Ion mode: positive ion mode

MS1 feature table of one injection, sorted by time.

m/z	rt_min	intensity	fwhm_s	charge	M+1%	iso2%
242.284	16.37	7.1e0	8	-	-	-
445.317	16.37	6.1e0	6	-	-	-
108.518	16.37	5.5e0	11	-	-	-
101.594	16.37	4.1e0	6	-	-	-
103.133	16.37	4.1e0	9	-	-	-
100.009	16.39	1.6e1	14	-	-	-
186.978	16.41	1.0e1	6	-	-	-
408.931	16.41	4.1e0	8	-	-	-
101.509	16.43	8.8e0	7	-	-	-
122.082	16.43	3.0e0	6	-	-	-
109.100	16.43	3.0e0	8	-	-	-
221.081	16.43	3.0e0	5	-	-	-
101.238	16.43	2.0e0	10	-	-	-
228.194	16.44	1.3e1	14	-	-	-
113.110	16.44	6.1e0	13	-	-	-
106.908	16.46	1.7e1	12	-	-	-
114.092	16.46	7.1e0	6	-	-	-
256.267	16.46	7.1e0	10	-	-	-
396.344	16.46	6.4e0	7	-	-	-
758.195	16.46	4.1e0	5	-	-	-
121.963	16.46	3.0e0	16	-	-	-
421.355	16.46	3.0e0	7	-	-	-
149.025	16.48	1.2e1	12	-	-	-
536.165	16.48	8.1e0	12	-	-	-
102.506	16.48	5.1e0	15	-	-	-
137.025	16.48	3.0e0	10	-	-	-
153.123	16.49	6.1e0	9	-	-	-
172.988	16.49	5.1e0	9	-	-	-
102.396	16.49	2.0e0	11	-	-	-
247.876	16.51	5.1e0	9	-	-	-
101.504	16.53	1.0e1	6	-	-	-
100.962	16.53	8.8e0	12	-	-	-
271.279	16.53	7.1e0	9	-	-	-
179.060	16.53	7.1e0	5	-	-	-
357.249	16.53	3.0e0	8	-	-	-
142.100	16.55	1.6e1	8	-	-	-
139.987	16.55	8.1e0	5	-	-	-
103.086	16.58	1.1e1	10	-	-	-
112.111	16.58	4.1e0	9	-	-	-
217.109	16.58	3.0e0	11	-	-	-
136.022	16.60	8.1e0	5	-	-	-
120.063	16.60	3.0e0	6	-	-	-
108.082	16.61	8.1e0	9	-	-	-
291.255	16.61	4.1e0	6	-	-	-
102.127	16.65	1.9e1	60	-	-	-
170.098	16.65	1.3e1	14	-	-	-
927.247	16.65	3.0e0	7	-	-	-
236.177	16.65	3.0e0	7	-	-	-
124.088	16.66	6.1e0	7	-	-	-
188.956	16.66	4.1e0	9	-	-	-
101.507	16.68	6.1e0	11	-	-	-
158.152	16.68	3.0e0	4	-	-	-
103.130	16.68	3.0e0	7	-	-	-
228.192	16.70	7.1e0	7	-	-	-
149.020	16.72	2.0e1	9	-	-	-
242.291	16.72	4.1e0	6	-	-	-
101.638	16.72	3.0e0	11	-	-	-
338.341	16.77	1.0e1	6	-	-	-
136.022	16.78	5.1e0	6	-	-	-
106.906	16.82	1.6e1	10	-	-	-
171.147	16.82	8.1e0	9	-	-	-
108.079	16.85	3.3e0	5	-	-	-
103.088	16.87	5.1e0	8	-	-	-
105.954	16.89	1.4e1	12	-	-	-
199.184	16.89	6.1e0	4	-	-	-
612.179	16.90	1.8e1	8	-	-	-
136.018	16.90	5.1e0	5	-	-	-
113.107	16.90	3.0e0	8	-	-	-
146.979	16.92	2.2e1	22	-	-	-
100.985	16.95	3.0e0	6	-	-	-
136.021	16.99	4.1e0	6	-	-	-
142.099	17.00	1.3e1	17	-	-	-
101.965	17.00	5.1e0	7	-	-	-
145.955	17.06	7.1e0	11	-	-	-
540.166	17.06	4.1e0	6	-	-	-
122.095	17.06	3.0e0	5	-	-	-
212.177	17.06	2.0e0	10	-	-	-
146.983	17.07	1.7e1	9	-	-	-
391.284	17.07	1.2e1	11	-	-	-
570.438	17.07	4.1e0	7	-	-	-
143.962	17.09	1.1e1	9	-	-	-
108.906	17.11	1.3e1	11	-	-	-
105.955	17.12	1.7e1	36	-	-	-
124.088	17.12	5.7e0	17	-	-	-
236.961	17.14	1.4e1	12	-	-	-
100.014	17.14	4.1e0	9	-	-	-
111.016	17.19	1.1e1	5	-	-	-
120.056	17.19	5.1e0	19	-	-	-
140.994	17.23	5.1e0	7	-	-	-
143.958	17.24	1.1e1	14	-	-	-
167.111	17.24	5.1e0	7	-	-	-
190.949	17.24	2.0e0	7	-	-	-
106.905	17.28	8.8e0	12	-	-	-
171.149	17.29	8.2e0	8	-	-	-
114.096	17.29	3.0e0	7	-	-	-
102.070	17.31	2.1e1	6	-	-	-
103.130	17.31	4.1e0	8	-	-	-
188.960	17.33	5.1e0	6	-	-	-
100.010	17.33	3.0e0	6	-	-	-
484.365	17.33	3.0e0	6	-	-	-
100.076	17.34	3.7e0	11	-	-	-
111.017	17.36	6.1e0	9	-	-	-
101.964	17.38	3.0e0	10	-	-	-
236.965	17.45	1.4e1	10	-	-	-
125.090	17.48	2.0e0	7	-	-	-
108.905	17.50	1.2e1	7	-	-	-
484.387	17.50	3.0e0	9	-	-	-
142.093	17.51	9.1e0	10	-	-	-
245.883	17.58	5.1e0	7	-	-	-
111.091	17.62	1.1e1	8	-	-	-
110.101	17.62	2.0e0	6	-	-	-
570.463	17.67	6.1e0	11	-	-	-
531.373	17.68	1.3e1	3	-	-	-
445.314	17.70	1.6e1	8	-	-	-
217.107	17.70	1.1e1	9	-	-	-
406.329	17.70	1.0e1	9	-	-	-
401.278	17.72	1.8e1	8	-	-	-
772.245	17.75	2.4e1	5	-	-	-
362.920	17.75	2.3e1	5	-	-	-
124.087	17.75	1.2e1	15	-	-	-
236.962	17.77	2.5e1	4	-	-	-
174.940	17.77	1.3e1	6	-	-	-
566.886	17.77	9.1e0	6	-	-	-
208.965	17.79	4.1e0	5	-	-	-
484.703	17.91	2.0e1	6	-	-	-
213.890	17.92	2.6e1	6	-	-	-
238.370	17.92	1.9e1	7	-	-	-
218.865	17.92	1.8e1	7	-	-	-
217.860	17.94	2.5e1	8	-	-	-
425.784	17.94	2.3e1	11	-	-	-
641.613	17.94	2.2e1	9	-	-	-
101.939	17.94	2.2e1	6	-	-	-
127.456	17.96	2.5e1	9	-	-	-
303.338	17.96	1.5e1	6	-	-	-
471.793	17.97	2.1e1	11	-	-	-
490.711	17.97	1.6e1	9	-	-	-
527.680	17.99	2.7e1	8	-	-	-
486.712	17.99	2.4e1	7	-	-	-
522.668	17.99	2.2e1	19	-	-	-
585.643	17.99	2.1e1	7	-	-	-
501.685	17.99	1.8e1	7	-	-	-
578.628	17.99	1.7e1	7	-	-	-
435.735	18.01	2.3e1	6	-	-	-
552.655	18.01	1.9e1	8	-	-	-
644.605	18.01	1.8e1	8	-	-	-
657.573	18.01	1.8e1	7	-	-	-
783.488	18.01	1.8e1	6	-	-	-
840.448	18.01	1.2e1	12	-	-	-
375.781	18.02	2.1e1	6	-	-	-
786.476	18.02	2.1e1	6	-	-	-
432.752	18.02	1.7e1	10	-	-	-
829.447	18.04	2.5e1	6	-	-	-
294.872	18.04	2.2e1	7	-	-	-
518.671	18.04	1.5e1	19	-	-	-
413.791	18.06	2.6e1	5	-	-	-
828.437	18.06	2.2e1	13	-	-	-
626.575	18.06	1.7e1	17	-	-	-
569.664	18.06	1.5e1	15	-	-	-
594.618	18.08	2.6e1	5	-	-	-
813.452	18.08	2.4e1	6	-	-	-
414.790	18.08	2.4e1	5	-	-	-
764.501	18.08	2.1e1	10	-	-	-
513.658	18.08	2.0e1	14	-	-	-
687.550	18.08	2.0e1	10	-	-	-
782.479	18.08	1.8e1	7	-	-	-
801.446	18.08	1.5e1	7	-	-	-
546.647	18.09	2.5e1	16	-	-	-
712.546	18.11	1.9e1	4	-	-	-
112.015	18.11	1.6e1	7	-	-	-
420.777	18.13	2.3e1	7	-	-	-
591.647	18.13	1.8e1	10	-	-	-
379.838	18.14	2.5e1	8	-	-	-
436.757	18.14	2.0e1	13	-	-	-
438.764	18.16	2.0e1	9	-	-	-
288.818	18.16	1.6e1	7	-	-	-
540.669	18.16	1.5e1	7	-	-	-
178.993	18.18	1.4e1	9	-	-	-
729.493	18.18	1.0e1	9	-	-	-
401.739	18.19	2.1e1	5	-	-	-
550.655	18.19	1.8e1	9	-	-	-
690.547	18.19	1.6e1	6	-	-	-
733.537	18.19	1.0e1	9	-	-	-
252.851	18.21	1.3e1	8	-	-	-
378.841	18.23	1.9e1	24	-	-	-
494.796	18.23	1.2e1	11	-	-	-
488.757	18.25	1.4e1	9	-	-	-
147.956	18.25	1.4e1	9	-	-	-
291.870	18.26	2.2e1	11	-	-	-
345.818	18.26	1.5e1	15	-	-	-
308.881	18.26	1.4e1	7	-	-	-
195.911	18.28	1.1e1	22	-	-	-
402.758	18.30	2.4e1	8	-	-	-
385.846	18.30	2.3e1	8	-	-	-
295.886	18.30	1.5e1	7	-	-	-
284.844	18.30	1.4e1	10	-	-	-
713.534	18.30	1.0e1	8	-	-	-
650.642	18.30	9.1e0	5	-	-	-
548.658	18.31	1.5e1	13	-	-	-
204.967	18.31	1.5e1	12	-	-	-
545.637	18.31	1.3e1	11	-	-	-
